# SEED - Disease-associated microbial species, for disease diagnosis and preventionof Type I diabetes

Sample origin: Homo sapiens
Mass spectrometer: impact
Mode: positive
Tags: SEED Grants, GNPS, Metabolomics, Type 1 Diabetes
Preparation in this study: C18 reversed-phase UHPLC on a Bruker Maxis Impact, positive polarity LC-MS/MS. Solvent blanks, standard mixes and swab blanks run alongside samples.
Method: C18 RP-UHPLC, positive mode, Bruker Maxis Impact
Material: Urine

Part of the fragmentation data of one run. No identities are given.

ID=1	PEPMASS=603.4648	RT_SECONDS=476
idx,m/e,intensity (%)
1,261.121,1
2,325.209,1
3,337.116,2
4,365.147,4
5,366.154,2
6,411.377,1
7,485.364,1
8,535.352,1
9,565.372,1
10,600.399,2
11,600.438,3
12,601.394,5
13,601.440,6
14,603.463,100

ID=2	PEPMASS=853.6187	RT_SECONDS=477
idx,m/e,intensity (%)
1,177.118,1
2,233.088,2
3,337.120,1
4,850.621,1
5,851.535,1
6,851.599,1
7,853.614,100

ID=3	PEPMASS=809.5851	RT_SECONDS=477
idx,m/e,intensity (%)
1,133.092,1
2,184.081,1
3,337.120,1
4,365.150,1
5,495.278,1
6,806.586,1
7,807.551,1
8,809.587,100

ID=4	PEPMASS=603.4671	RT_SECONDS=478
idx,m/e,intensity (%)
1,261.120,1
2,325.216,2
3,337.115,2
4,365.145,5
5,367.159,2
6,411.378,3
7,568.300,1
8,600.437,4
9,601.450,11
10,601.884,2
11,603.461,100

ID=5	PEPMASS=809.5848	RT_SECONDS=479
idx,m/e,intensity (%)
1,184.080,2
2,208.004,1
3,337.115,1
4,338.119,1
5,465.345,1
6,495.276,2
7,496.280,1
8,805.544,1
9,805.577,1
10,806.562,1
11,807.412,1
12,807.523,1
13,807.584,1
14,809.587,100

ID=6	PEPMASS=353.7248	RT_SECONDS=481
idx,m/e,intensity (%)
1,159.002,20
2,177.012,29
3,351.225,100

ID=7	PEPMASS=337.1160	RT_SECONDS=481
idx,m/e,intensity (%)
1,222.967,3
2,335.194,10
3,337.116,100

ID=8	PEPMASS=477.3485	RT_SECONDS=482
idx,m/e,intensity (%)
1,137.139,3
2,251.056,16
3,307.119,21
4,308.129,4
5,363.186,13
6,364.190,4
7,474.341,4
8,475.328,17
9,477.350,100

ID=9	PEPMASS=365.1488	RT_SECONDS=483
idx,m/e,intensity (%)
1,243.107,6
2,300.892,7
3,319.204,5
4,365.148,100

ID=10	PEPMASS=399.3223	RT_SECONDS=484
idx,m/e,intensity (%)
1,163.081,4
2,215.033,3
3,337.113,8
4,397.306,15
5,399.322,100

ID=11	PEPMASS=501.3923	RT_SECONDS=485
idx,m/e,intensity (%)
1,499.386,1
2,501.393,100

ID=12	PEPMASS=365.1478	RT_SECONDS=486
idx,m/e,intensity (%)
1,243.106,6
2,363.226,3
3,365.150,100

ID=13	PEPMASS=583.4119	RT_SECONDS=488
idx,m/e,intensity (%)
1,117.094,1
2,267.166,3
3,519.277,1
4,519.320,1
5,580.400,2
6,580.898,1
7,581.321,1
8,581.399,3
9,581.904,1
10,583.412,100

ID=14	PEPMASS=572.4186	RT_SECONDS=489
idx,m/e,intensity (%)
1,115.081,13
2,233.085,12
3,261.117,32
4,331.222,13
5,337.118,44
6,365.148,42
7,389.266,17
8,505.359,10
9,509.334,10
10,569.416,100
11,569.884,18
12,570.421,50

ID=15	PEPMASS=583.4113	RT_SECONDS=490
idx,m/e,intensity (%)
1,117.095,1
2,235.006,1
3,263.002,1
4,267.165,2
5,317.183,1
6,337.125,1
7,389.266,1
8,403.241,1
9,535.312,1
10,580.362,1
11,580.406,1
12,580.897,1
13,581.410,3
14,583.413,100

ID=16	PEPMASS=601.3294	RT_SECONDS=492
idx,m/e,intensity (%)
1,179.074,15
2,259.043,15
3,315.107,39
4,316.111,5
5,471.191,10
6,499.259,8
7,500.263,4
8,501.277,5
9,527.256,17
10,528.256,5
11,545.265,14
12,546.271,4
13,599.433,7
14,601.330,100

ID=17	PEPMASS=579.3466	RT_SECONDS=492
idx,m/e,intensity (%)
1,152.999,7
2,162.986,7
3,180.995,50
4,199.006,10
5,216.997,11
6,219.012,10
7,235.008,41
8,244.994,18
9,263.003,100
10,264.006,13
11,319.069,20
12,375.131,10
13,449.209,7
14,577.398,10

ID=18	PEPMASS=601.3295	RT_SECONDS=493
idx,m/e,intensity (%)
1,179.073,14
2,259.043,18
3,315.107,39
4,316.112,7
5,443.194,4
6,471.191,10
7,499.258,12
8,501.274,4
9,527.255,16
10,528.258,4
11,545.266,18
12,546.270,5
13,599.429,4
14,601.330,100

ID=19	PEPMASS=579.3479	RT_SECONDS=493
idx,m/e,intensity (%)
1,153.000,7
2,162.985,7
3,180.995,46
4,199.007,8
5,216.996,9
6,219.013,7
7,235.008,36
8,237.061,8
9,244.993,16
10,263.004,100
11,264.006,8
12,319.067,17
13,375.132,6
14,449.208,7

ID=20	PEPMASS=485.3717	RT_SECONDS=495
idx,m/e,intensity (%)
1,220.942,3
2,443.330,5
3,482.309,6
4,483.317,8
5,483.377,6
6,485.366,100

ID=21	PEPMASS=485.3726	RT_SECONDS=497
idx,m/e,intensity (%)
1,261.117,3
2,443.331,3
3,459.289,3
4,465.346,3
5,483.366,9
6,485.369,100

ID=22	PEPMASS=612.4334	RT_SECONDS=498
idx,m/e,intensity (%)
1,175.137,2
2,269.139,2
3,315.104,2
4,317.179,2
5,337.117,2
6,609.329,2
7,609.377,5
8,609.429,11
9,609.930,7
10,610.426,4
11,612.436,100

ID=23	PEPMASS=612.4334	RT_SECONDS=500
idx,m/e,intensity (%)
1,269.145,1
2,283.274,2
3,317.183,2
4,337.118,1
5,399.225,1
6,561.252,1
7,608.924,1
8,609.358,2
9,609.434,5
10,609.861,1
11,609.940,5
12,610.366,2
13,610.426,3
14,612.434,100

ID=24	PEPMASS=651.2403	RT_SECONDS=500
idx,m/e,intensity (%)
1,281.145,3
2,337.116,100
3,338.118,21
4,647.490,9
5,648.493,24
6,649.444,5
7,649.492,5

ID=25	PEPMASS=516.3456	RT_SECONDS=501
idx,m/e,intensity (%)
1,477.363,19
2,513.297,19
3,513.361,100
4,514.361,51

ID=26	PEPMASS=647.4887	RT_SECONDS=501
idx,m/e,intensity (%)
1,281.145,3
2,337.115,69
3,338.118,7
4,612.432,4
5,612.936,3
6,645.474,6
7,647.489,100

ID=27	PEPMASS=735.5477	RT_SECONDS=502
idx,m/e,intensity (%)
1,337.114,2
2,365.149,1
3,732.487,1
4,732.550,4
5,733.477,2
6,733.519,3
7,733.994,1
8,735.544,100

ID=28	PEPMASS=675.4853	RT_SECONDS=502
idx,m/e,intensity (%)
1,337.115,28
2,338.121,7
3,365.147,69
4,366.152,9
5,671.972,2
6,672.459,12
7,672.962,5
8,673.459,10
9,673.504,21
10,673.964,3
11,675.484,100

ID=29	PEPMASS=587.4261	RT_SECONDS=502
idx,m/e,intensity (%)
1,143.038,3
2,261.140,4
3,337.113,2
4,397.230,2
5,584.433,3
6,585.339,2
7,585.447,18
8,587.429,100

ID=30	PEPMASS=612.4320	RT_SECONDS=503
idx,m/e,intensity (%)
1,117.095,1
2,267.169,1
3,283.271,1
4,315.109,1
5,317.184,2
6,318.174,1
7,331.229,1
8,447.306,1
9,609.365,2
10,609.430,3
11,609.856,1
12,609.917,1
13,610.399,1
14,612.432,100

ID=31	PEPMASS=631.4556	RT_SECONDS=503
idx,m/e,intensity (%)
1,305.139,2
2,337.112,2
3,365.151,2
4,505.300,3
5,563.398,2
6,628.372,2
7,628.427,17
8,628.871,1
9,628.923,7
10,629.474,16
11,629.918,3
12,631.456,100

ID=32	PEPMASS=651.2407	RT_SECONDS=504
idx,m/e,intensity (%)
1,337.115,100
2,338.118,22
3,647.488,15
4,648.492,36
5,648.943,3
6,649.490,10

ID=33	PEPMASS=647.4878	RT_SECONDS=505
idx,m/e,intensity (%)
1,337.115,70
2,338.119,7
3,612.929,2
4,644.493,2
5,645.465,3
6,647.489,100

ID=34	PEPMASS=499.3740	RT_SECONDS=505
idx,m/e,intensity (%)
1,322.882,2
2,483.356,2
3,497.301,6
4,497.340,7
5,497.382,18
6,499.375,100

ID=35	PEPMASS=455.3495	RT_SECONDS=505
idx,m/e,intensity (%)
1,299.210,3
2,437.355,7
3,452.343,8
4,453.350,8
5,455.349,100

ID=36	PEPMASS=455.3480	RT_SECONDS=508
idx,m/e,intensity (%)
1,135.122,3
2,175.156,3
3,453.312,4
4,453.349,9
5,455.347,100

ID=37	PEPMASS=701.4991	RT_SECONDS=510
idx,m/e,intensity (%)
1,184.079,2
2,226.955,2
3,337.113,2
4,365.147,4
5,380.257,2
6,438.301,2
7,644.017,2
8,698.497,3
9,699.408,2
10,699.487,5
11,701.500,100

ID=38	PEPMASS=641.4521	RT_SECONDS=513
idx,m/e,intensity (%)
1,117.093,2
2,305.166,2
3,325.210,5
4,326.214,1
5,337.113,4
6,460.822,1
7,621.436,1
8,638.435,2
9,638.920,1
10,639.344,1
11,639.441,4
12,641.453,100

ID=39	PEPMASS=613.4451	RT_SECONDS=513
idx,m/e,intensity (%)
1,317.184,9
2,318.184,3
3,338.114,3
4,545.369,2
5,561.377,5
6,609.931,3
7,610.432,5
8,611.359,4
9,611.423,22
10,611.858,3
11,611.923,9
12,613.444,100

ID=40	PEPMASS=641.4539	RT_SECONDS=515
idx,m/e,intensity (%)
1,283.278,1
2,305.170,1
3,311.303,1
4,325.211,3
5,326.203,1
6,337.113,2
7,338.115,1
8,638.447,1
9,638.929,1
10,639.385,1
11,639.429,2
12,639.473,1
13,641.453,100

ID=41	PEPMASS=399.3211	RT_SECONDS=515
idx,m/e,intensity (%)
1,215.031,3
2,337.111,10
3,397.315,5
4,399.319,100

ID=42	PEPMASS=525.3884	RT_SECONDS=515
idx,m/e,intensity (%)
1,522.359,4
2,523.371,57
3,525.390,100

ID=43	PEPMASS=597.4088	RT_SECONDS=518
idx,m/e,intensity (%)
1,261.139,13
2,301.185,5
3,337.113,6
4,574.403,8
5,574.908,5
6,575.407,5
7,594.425,10
8,595.413,15
9,597.408,100

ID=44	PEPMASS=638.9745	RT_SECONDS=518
idx,m/e,intensity (%)
1,117.095,45
2,305.167,45
3,322.880,25
4,325.210,100
5,337.112,68
6,362.869,32
7,389.262,43
8,390.863,42
9,430.859,28
10,635.442,67
11,635.505,31
12,636.420,47
13,636.467,42
14,637.431,99

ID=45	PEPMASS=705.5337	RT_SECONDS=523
idx,m/e,intensity (%)
1,184.080,3
2,226.958,5
3,337.111,4
4,365.146,27
5,366.150,5
6,467.324,2
7,644.032,3
8,670.493,2
9,670.986,2
10,702.541,7
11,703.527,8
12,705.533,100

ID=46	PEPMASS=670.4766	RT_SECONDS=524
idx,m/e,intensity (%)
1,337.118,3
2,365.146,2
3,667.479,5
4,668.470,3
5,668.531,3
6,670.477,100

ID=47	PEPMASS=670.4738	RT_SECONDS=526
idx,m/e,intensity (%)
1,117.095,1
2,355.288,1
3,365.135,1
4,621.429,1
5,667.421,2
6,667.477,2
7,667.526,2
8,667.933,1
9,668.459,1
10,668.529,2
11,670.473,100

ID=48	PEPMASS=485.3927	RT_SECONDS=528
idx,m/e,intensity (%)
1,300.889,4
2,445.323,3
3,483.377,9
4,485.393,100

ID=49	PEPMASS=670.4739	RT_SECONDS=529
idx,m/e,intensity (%)
1,313.209,1
2,331.218,1
3,365.144,1
4,407.216,1
5,447.309,1
6,621.431,1
7,667.404,1
8,667.461,1
9,667.973,1
10,668.471,1
11,670.474,100

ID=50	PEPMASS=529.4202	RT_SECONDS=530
idx,m/e,intensity (%)
1,527.364,8
2,527.406,6
3,529.419,100

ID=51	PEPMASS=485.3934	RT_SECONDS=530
idx,m/e,intensity (%)
1,445.322,2
2,483.349,4
3,485.393,100

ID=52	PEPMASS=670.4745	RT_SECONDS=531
idx,m/e,intensity (%)
1,117.093,1
2,365.141,1
3,407.214,2
4,459.339,1
5,505.349,1
6,667.117,1
7,667.438,1
8,668.454,1
9,670.474,100

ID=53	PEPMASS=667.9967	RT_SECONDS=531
idx,m/e,intensity (%)
1,175.137,59
2,309.281,64
3,311.303,90
4,312.303,72
5,325.204,49
6,389.268,42
7,447.308,54
8,459.334,68
9,505.348,42
10,664.471,43
11,664.638,70
12,665.457,100
13,665.507,94
14,666.461,75

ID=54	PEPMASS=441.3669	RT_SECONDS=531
idx,m/e,intensity (%)
1,423.335,4
2,425.362,3
3,438.355,14
4,439.359,7
5,441.365,100

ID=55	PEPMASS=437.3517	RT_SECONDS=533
idx,m/e,intensity (%)
1,184.896,5
2,233.198,8
3,287.247,5
4,435.280,6
5,435.341,5
6,437.352,100

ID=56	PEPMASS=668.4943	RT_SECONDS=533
idx,m/e,intensity (%)
1,311.257,30
2,311.304,28
3,365.155,25
4,366.149,34
5,459.333,100
6,665.441,46
7,665.508,66
8,665.651,39
9,666.450,38
10,666.516,57
11,666.769,64
12,668.486,45

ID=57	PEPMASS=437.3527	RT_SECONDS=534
idx,m/e,intensity (%)
1,135.121,5
2,137.136,3
3,149.099,4
4,189.170,5
5,215.181,5
6,235.176,5
7,287.243,5
8,435.279,5
9,437.353,100

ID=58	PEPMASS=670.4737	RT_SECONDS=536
idx,m/e,intensity (%)
1,143.110,8
2,233.084,11
3,337.111,9
4,365.144,14
5,459.338,19
6,460.351,7
7,490.817,8
8,633.429,7
9,667.105,13
10,667.468,24
11,667.523,10
12,667.978,12
13,668.464,12
14,670.472,100

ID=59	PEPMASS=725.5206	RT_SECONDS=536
idx,m/e,intensity (%)
1,337.113,4
2,467.322,6
3,722.490,4
4,723.506,11
5,725.516,100

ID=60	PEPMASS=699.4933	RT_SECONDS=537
idx,m/e,intensity (%)
1,175.141,1
2,226.959,2
3,261.118,1
4,311.303,2
5,349.197,2
6,401.234,1
7,447.301,2
8,696.447,1
9,696.472,2
10,696.971,2
11,697.476,5
12,697.547,2
13,697.975,1
14,699.494,100

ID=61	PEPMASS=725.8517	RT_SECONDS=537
idx,m/e,intensity (%)
1,337.115,6
2,365.147,4
3,380.257,3
4,409.273,3
5,430.858,3
6,467.322,4
7,525.367,3
8,706.159,3
9,722.453,3
10,723.495,3
11,723.525,4
12,725.852,100

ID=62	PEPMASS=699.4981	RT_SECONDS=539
idx,m/e,intensity (%)
1,117.094,1
2,175.136,1
3,186.130,1
4,226.960,1
5,313.208,1
6,337.117,1
7,401.236,1
8,447.306,1
9,644.024,1
10,679.475,1
11,696.478,1
12,697.485,2
13,697.976,2
14,699.496,100

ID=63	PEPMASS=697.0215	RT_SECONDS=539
idx,m/e,intensity (%)
1,175.140,100
2,233.184,37
3,311.301,50
4,389.263,58
5,447.312,47
6,468.327,34
7,505.349,40
8,563.397,59
9,621.430,49
10,693.458,37
11,694.423,47
12,694.487,53
13,695.450,56
14,695.517,73

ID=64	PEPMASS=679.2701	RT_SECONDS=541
idx,m/e,intensity (%)
1,337.113,49
2,338.118,9
3,365.146,100
4,366.151,28
5,367.151,3
6,675.962,4
7,676.464,6
8,676.959,4
9,677.459,4

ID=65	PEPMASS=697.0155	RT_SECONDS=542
idx,m/e,intensity (%)
1,117.094,78
2,175.137,65
3,226.959,52
4,313.201,49
5,331.217,68
6,337.116,50
7,389.266,91
8,447.308,67
9,505.345,83
10,563.390,86
11,621.437,77
12,693.468,85
13,694.479,87
14,695.477,100

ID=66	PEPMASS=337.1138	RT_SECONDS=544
idx,m/e,intensity (%)
1,298.319,4
2,335.188,12
3,337.114,100

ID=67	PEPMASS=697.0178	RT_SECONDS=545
idx,m/e,intensity (%)
1,117.095,34
2,175.141,41
3,186.136,31
4,233.184,32
5,349.194,38
6,365.143,33
7,389.257,40
8,447.301,45
9,693.499,100
10,695.480,69

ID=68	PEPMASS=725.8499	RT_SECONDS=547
idx,m/e,intensity (%)
1,157.109,2
2,337.111,2
3,389.262,2
4,409.279,2
5,438.301,1
6,447.307,2
7,496.344,4
8,525.370,2
9,621.434,2
10,706.504,2
11,723.005,2
12,723.414,2
13,723.506,2
14,725.851,100

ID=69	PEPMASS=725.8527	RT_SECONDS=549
idx,m/e,intensity (%)
1,99.084,2
2,117.096,3
3,157.127,1
4,337.106,2
5,389.256,2
6,409.282,2
7,438.299,3
8,467.323,2
9,496.339,2
10,505.349,2
11,621.429,2
12,723.404,3
13,723.511,3
14,725.851,100

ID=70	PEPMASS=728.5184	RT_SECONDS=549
idx,m/e,intensity (%)
1,724.990,9
2,725.515,87
3,725.852,100
4,725.988,4
5,726.185,81
6,726.519,32
7,726.855,16
8,728.517,91

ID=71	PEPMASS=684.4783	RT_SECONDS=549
idx,m/e,intensity (%)
1,337.111,2
2,365.142,3
3,366.148,9
4,367.153,7
5,661.473,3
6,661.974,3
7,662.455,2
8,680.454,3
9,680.964,20
10,681.464,9
11,682.471,3
12,684.472,100

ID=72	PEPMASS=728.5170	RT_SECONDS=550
idx,m/e,intensity (%)
1,724.988,6
2,725.515,58
3,725.851,63
4,726.185,45
5,726.517,23
6,726.854,8
7,728.517,100

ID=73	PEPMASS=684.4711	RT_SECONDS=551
idx,m/e,intensity (%)
1,87.049,2
2,158.965,2
3,365.144,2
4,366.147,4
5,367.154,3
6,661.469,6
7,662.466,2
8,680.467,3
9,680.959,13
10,681.462,12
11,681.963,4
12,682.478,5
13,682.966,2
14,684.471,100

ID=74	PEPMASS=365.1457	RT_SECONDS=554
idx,m/e,intensity (%)
1,90.979,47
2,158.969,22
3,161.024,6
4,226.959,14
5,243.107,5
6,300.893,5
7,365.147,100

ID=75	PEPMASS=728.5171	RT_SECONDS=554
idx,m/e,intensity (%)
1,337.116,2
2,505.349,1
3,724.986,1
4,725.516,26
5,725.852,32
6,726.186,23
7,726.519,11
8,726.856,4
9,728.517,100

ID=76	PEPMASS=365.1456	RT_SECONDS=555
idx,m/e,intensity (%)
1,90.979,43
2,158.970,30
3,226.959,12
4,365.146,100

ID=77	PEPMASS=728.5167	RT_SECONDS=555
idx,m/e,intensity (%)
1,337.113,2
2,725.516,29
3,725.851,37
4,726.185,24
5,726.521,12
6,726.856,5
7,728.517,100

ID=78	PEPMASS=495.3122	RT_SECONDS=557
idx,m/e,intensity (%)
1,90.980,4
2,158.967,15
3,226.959,12
4,242.856,4
5,361.857,3
6,493.341,6
7,493.667,4
8,495.312,100

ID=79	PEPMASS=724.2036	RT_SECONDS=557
idx,m/e,intensity (%)
1,117.094,43
2,186.129,42
3,233.184,32
4,337.114,100
5,389.258,34
6,438.303,38
7,447.306,48
8,467.318,78
9,467.826,34
10,496.344,53
11,505.350,50
12,525.371,33
13,563.394,58
14,667.341,34

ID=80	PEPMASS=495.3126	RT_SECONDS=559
idx,m/e,intensity (%)
1,90.979,11
2,158.968,15
3,184.894,7
4,226.957,10
5,242.925,4
6,360.866,4
7,382.847,3
8,493.361,3
9,495.313,100

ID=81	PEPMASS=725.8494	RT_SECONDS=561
idx,m/e,intensity (%)
1,117.094,1
2,409.280,1
3,438.298,2
4,447.303,1
5,467.321,1
6,467.823,1
7,496.341,1
8,525.364,1
9,563.387,1
10,583.407,1
11,621.430,1
12,667.354,1
13,723.412,5
14,725.851,100

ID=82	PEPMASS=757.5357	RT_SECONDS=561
idx,m/e,intensity (%)
1,117.095,2
2,186.128,1
3,226.962,1
4,337.113,1
5,365.142,1
6,389.259,1
7,728.517,2
8,754.523,2
9,755.531,1
10,755.580,3
11,756.029,1
12,757.540,100

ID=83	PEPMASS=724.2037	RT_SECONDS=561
idx,m/e,intensity (%)
1,186.130,60
2,371.254,87
3,389.259,59
4,409.279,100
5,438.302,65
6,467.325,89
7,496.342,72
8,496.842,63
9,525.360,72
10,563.399,69
11,621.432,90
12,667.350,60
13,679.490,66
14,721.499,80

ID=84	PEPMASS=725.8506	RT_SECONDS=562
idx,m/e,intensity (%)
1,117.095,1
2,380.260,2
3,389.260,1
4,409.279,1
5,438.298,2
6,447.305,1
7,467.321,1
8,496.346,2
9,505.346,1
10,525.364,1
11,525.869,1
12,563.392,2
13,723.411,2
14,725.852,100

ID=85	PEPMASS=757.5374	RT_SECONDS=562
idx,m/e,intensity (%)
1,117.094,1
2,226.960,1
3,389.260,1
4,447.309,1
5,505.342,1
6,563.392,1
7,725.510,1
8,737.511,1
9,754.009,1
10,754.505,1
11,755.028,1
12,755.490,1
13,755.544,2
14,757.539,100

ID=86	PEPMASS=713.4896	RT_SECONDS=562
idx,m/e,intensity (%)
1,108.090,2
2,313.212,2
3,380.257,2
4,389.258,2
5,409.275,4
6,409.777,2
7,447.302,3
8,690.489,5
9,690.987,3
10,691.499,2
11,709.989,3
12,711.497,5
13,711.553,3
14,713.493,100

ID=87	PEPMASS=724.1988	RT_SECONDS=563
idx,m/e,intensity (%)
1,380.263,41
2,389.259,48
3,409.278,100
4,438.300,93
5,447.305,43
6,467.319,37
7,467.815,65
8,496.340,55
9,525.369,55
10,583.407,42
11,621.433,39
12,667.339,42
13,679.484,48
14,721.513,62

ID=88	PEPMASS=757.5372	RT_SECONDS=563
idx,m/e,intensity (%)
1,117.095,1
2,226.957,1
3,389.261,1
4,447.301,1
5,505.342,1
6,563.390,1
7,621.433,1
8,755.576,1
9,757.538,100

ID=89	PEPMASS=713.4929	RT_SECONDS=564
idx,m/e,intensity (%)
1,157.126,3
2,380.256,4
3,438.301,4
4,467.315,3
5,496.345,3
6,505.355,3
7,554.388,3
8,621.426,3
9,679.475,3
10,690.480,3
11,710.487,3
12,711.483,7
13,711.553,4
14,713.493,100

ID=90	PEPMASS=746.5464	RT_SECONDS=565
idx,m/e,intensity (%)
1,117.095,8
2,175.138,8
3,389.263,10
4,447.304,12
5,505.338,8
6,563.385,10
7,621.428,8
8,725.517,95
9,725.851,100
10,726.184,64
11,726.519,27
12,726.852,8
13,744.532,9
14,744.862,8

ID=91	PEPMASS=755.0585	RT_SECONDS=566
idx,m/e,intensity (%)
1,157.108,64
2,175.137,86
3,186.128,81
4,215.151,39
5,233.184,45
6,331.218,40
7,389.259,100
8,447.307,56
9,505.348,94
10,563.391,62
11,621.430,64
12,751.540,86
13,752.552,39
14,753.513,65
